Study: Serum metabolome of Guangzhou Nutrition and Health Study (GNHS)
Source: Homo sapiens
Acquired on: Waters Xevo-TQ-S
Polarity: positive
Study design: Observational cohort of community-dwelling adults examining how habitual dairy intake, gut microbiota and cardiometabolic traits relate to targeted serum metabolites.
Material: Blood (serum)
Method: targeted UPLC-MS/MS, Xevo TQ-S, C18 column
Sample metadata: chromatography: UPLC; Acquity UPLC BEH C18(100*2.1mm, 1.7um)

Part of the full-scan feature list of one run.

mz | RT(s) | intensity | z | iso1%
387.100 | 542 | 1.3e4 | - | -
451.300 | 543 | 6.1e4 | - | -
538.080 | 549 | 2.8e4 | - | -
451.300 | 549 | 5.1e4 | - | -
583.200 | 552 | 3.1e3 | - | -
538.080 | 555 | 1.2e4 | - | -
451.300 | 558 | 1.4e7 | - | -
401.100 | 560 | 7.3e5 | - | -
387.100 | 562 | 2.3e5 | - | -
583.200 | 562 | 8.3e3 | - | -
538.080 | 564 | 1.7e4 | - | -
401.100 | 568 | 1.7e4 | - | -
435.100 | 571 | 7.5e3 | - | -
401.100 | 574 | 1.9e4 | - | -
387.100 | 574 | 1.4e4 | - | -
507.200 | 576 | 5.1e3 | - | -
538.080 | 578 | 1.0e4 | - | -
387.100 | 578 | 4.1e3 | - | -
401.100 | 581 | 2.7e4 | - | -
451.300 | 585 | 1.1e4 | - | -
387.100 | 592 | 9.9e3 | - | -
401.100 | 595 | 6.1e6 | - | -
479.300 | 597 | 1.4e4 | - | -
538.080 | 598 | 3.5e3 | - | -
561.200 | 600 | 2.0e3 | - | -
413.100 | 600 | 5.0e3 | - | -
387.100 | 601 | 1.9e4 | - | -
401.100 | 601 | 8.0e7 | - | -
538.200 | 601 | 1.2e3 | - | -
263.100 | 602 | 3.8e3 | - | -
435.100 | 602 | 3.1e5 | - | -
257.100 | 604 | 4.5e3 | - | -
451.300 | 604 | 1.8e3 | - | -
479.300 | 605 | 6.1e4 | - | -
538.080 | 606 | 1.0e4 | - | -
387.100 | 606 | 5.6e3 | - | -
479.300 | 612 | 1.9e5 | - | -
387.100 | 612 | 1.5e4 | - | -
263.100 | 617 | 8.2e3 | - | -
451.300 | 618 | 1.5e4 | - | -
538.080 | 620 | 3.8e4 | - | -
507.200 | 621 | 1.4e3 | - | -
479.300 | 624 | 4.0e6 | - | -
263.100 | 625 | 1.5e4 | - | -
507.200 | 626 | 1.2e4 | - | -
451.300 | 628 | 5.3e3 | - | -
401.100 | 630 | 4.0e5 | - | -
538.080 | 631 | 3.2e4 | - | -
387.100 | 633 | 9.8e5 | - | -
538.200 | 633 | 5.4e3 | - | -
538.080 | 636 | 2.7e4 | - | -
257.100 | 639 | 2.2e5 | - | -
507.200 | 640 | 1.5e5 | - | -
451.300 | 641 | 8.1e3 | - | -
479.300 | 645 | 3.3e3 | - | -
387.100 | 648 | 9.2e3 | - | -
435.100 | 648 | 1.7e4 | - | -
559.200 | 648 | 1.7e3 | - | -
538.080 | 649 | 1.6e4 | - | -
479.300 | 649 | 6.1e3 | - | -
507.200 | 649 | 5.9e4 | - | -
451.300 | 650 | 4.1e4 | - | -
401.100 | 651 | 1.0e7 | - | -
257.100 | 653 | 2.4e4 | - | -
401.100 | 655 | 4.9e6 | - | -
559.200 | 655 | 5.0e3 | - | -
507.200 | 657 | 1.1e6 | - | -
435.100 | 657 | 2.6e3 | - | -
387.100 | 660 | 6.2e3 | - | -
561.200 | 662 | 8.1e3 | - | -
563.200 | 662 | 4.2e3 | - | -
257.100 | 662 | 2.4e3 | - | -
583.200 | 663 | 1.6e4 | - | -
479.300 | 663 | 1.0e4 | - | -
507.200 | 664 | 1.4e4 | - | -
535.200 | 664 | 4.6e4 | - | -
451.300 | 666 | 2.0e4 | - | -
583.200 | 667 | 2.1e5 | - | -
559.200 | 669 | 4.1e6 | - | -
561.200 | 669 | 1.4e5 | - | -
479.300 | 673 | 2.7e3 | - | -
435.100 | 675 | 5.4e3 | - | -
535.200 | 676 | 1.8e4 | - | -
451.300 | 676 | 7.2e3 | - | -
401.100 | 677 | 2.0e4 | - | -
387.100 | 678 | 8.4e3 | - | -
257.100 | 679 | 5.7e3 | - | -
559.200 | 679 | 9.1e4 | - | -
538.200 | 681 | 1.4e7 | - | -
535.200 | 681 | 3.5e6 | - | -
479.300 | 681 | 1.2e4 | - | -
435.100 | 683 | 7.5e3 | - | -
561.200 | 684 | 4.9e6 | - | -
563.200 | 684 | 1.4e5 | - | -
559.200 | 684 | 5.4e4 | - | -
507.200 | 685 | 6.8e3 | - | -
583.200 | 686 | 8.4e3 | - | -
401.100 | 686 | 9.9e3 | - | -
263.100 | 688 | 1.4e4 | - | -
435.100 | 688 | 4.3e3 | - | -
479.300 | 689 | 5.9e3 | - | -
559.200 | 690 | 3.5e3 | - | -
535.200 | 691 | 8.9e3 | - | -
451.300 | 692 | 1.1e4 | - | -
401.100 | 692 | 1.3e4 | - | -
479.300 | 693 | 1.1e4 | - | -
263.100 | 693 | 2.7e4 | - | -
559.200 | 694 | 4.2e3 | - | -
451.300 | 694 | 2.0e4 | - | -
435.100 | 694 | 4.8e3 | - | -
257.100 | 694 | 4.5e3 | - | -
401.100 | 695 | 1.5e4 | - | -
583.200 | 695 | 2.2e3 | - | -
535.200 | 696 | 8.9e3 | - | -
561.200 | 699 | 8.4e3 | - | -
563.200 | 699 | 8.3e5 | - | -
538.200 | 701 | 1.3e4 | - | -
479.300 | 702 | 3.3e3 | - | -
387.100 | 702 | 1.7e4 | - | -
538.080 | 703 | 8.9e4 | - | -
263.100 | 704 | 2.3e5 | - | -
535.200 | 705 | 2.4e3 | - | -
401.100 | 706 | 1.5e4 | - | -
563.200 | 706 | 2.7e3 | - | -
435.100 | 708 | 1.0e4 | - | -
451.300 | 709 | 3.9e3 | - | -
538.080 | 709 | 2.6e4 | - | -
535.200 | 709 | 8.6e3 | - | -
538.200 | 711 | 5.6e3 | - | -
561.200 | 711 | 2.0e3 | - | -
387.100 | 712 | 5.4e4 | - | -
435.100 | 712 | 2.4e3 | - | -
401.100 | 713 | 9.7e3 | - | -
451.300 | 713 | 6.0e3 | - | -
435.100 | 715 | 4.9e3 | - | -
263.100 | 715 | 2.4e3 | - | -
538.200 | 716 | 9.3e3 | - | -
538.080 | 718 | 6.8e3 | - | -
435.100 | 721 | 1.4e4 | - | -
401.100 | 721 | 8.0e3 | - | -
387.100 | 721 | 4.5e3 | - | -
401.100 | 727 | 2.6e4 | - | -
538.080 | 727 | 5.3e3 | - | -
559.200 | 728 | 3.5e3 | - | -
535.200 | 728 | 3.7e3 | - | -
435.100 | 730 | 4.8e4 | - | -
387.100 | 731 | 4.9e3 | - | -
263.100 | 734 | 1.1e4 | - | -
559.200 | 735 | 8.2e3 | - | -
387.100 | 737 | 3.6e3 | - | -
507.200 | 739 | 1.8e3 | - | -
399.100 | 739 | 5.5e4 | - | -
479.300 | 739 | 4.0e3 | - | -
387.100 | 741 | 1.1e4 | - | -
538.200 | 742 | 8.0e3 | - | -
435.100 | 743 | 1.4e4 | - | -
401.100 | 744 | 1.8e4 | - | -
399.100 | 745 | 1.8e5 | - | -
451.300 | 745 | 5.8e3 | - | -
538.200 | 746 | 3.7e3 | - | -
538.080 | 746 | 7.2e3 | - | -
387.100 | 746 | 1.1e4 | - | -
435.100 | 747 | 7.7e3 | - | -
401.100 | 748 | 1.3e4 | - | -
538.080 | 749 | 8.5e3 | - | -
535.200 | 750 | 9.1e3 | - | -
263.100 | 751 | 1.1e4 | - | -
538.200 | 751 | 5.9e3 | - | -
399.100 | 752 | 1.7e5 | - | -
479.300 | 753 | 3.7e3 | - | -
559.200 | 753 | 3.7e3 | - | -
435.100 | 755 | 9.0e3 | - | -
583.200 | 755 | 6.5e3 | - | -
451.300 | 756 | 8.1e3 | - | -
387.100 | 757 | 7.6e3 | - | -
263.100 | 757 | 3.4e3 | - | -
538.080 | 757 | 1.6e4 | - | -
399.100 | 758 | 1.6e4 | - | -
538.200 | 760 | 4.7e3 | - | -
387.100 | 764 | 5.0e3 | - | -
535.200 | 765 | 2.6e3 | - | -
538.080 | 766 | 3.8e4 | - | -
538.200 | 766 | 3.4e4 | - | -
399.100 | 766 | 6.5e3 | - | -
387.100 | 768 | 5.8e3 | - | -
561.200 | 768 | 6.8e3 | - | -
401.100 | 769 | 6.3e3 | - | -
479.300 | 771 | 1.2e4 | - | -
401.100 | 771 | 5.7e3 | - | -
435.100 | 773 | 1.2e4 | - | -
538.080 | 774 | 1.9e4 | - | -
401.100 | 775 | 7.2e3 | - | -
538.200 | 775 | 5.6e3 | - | -
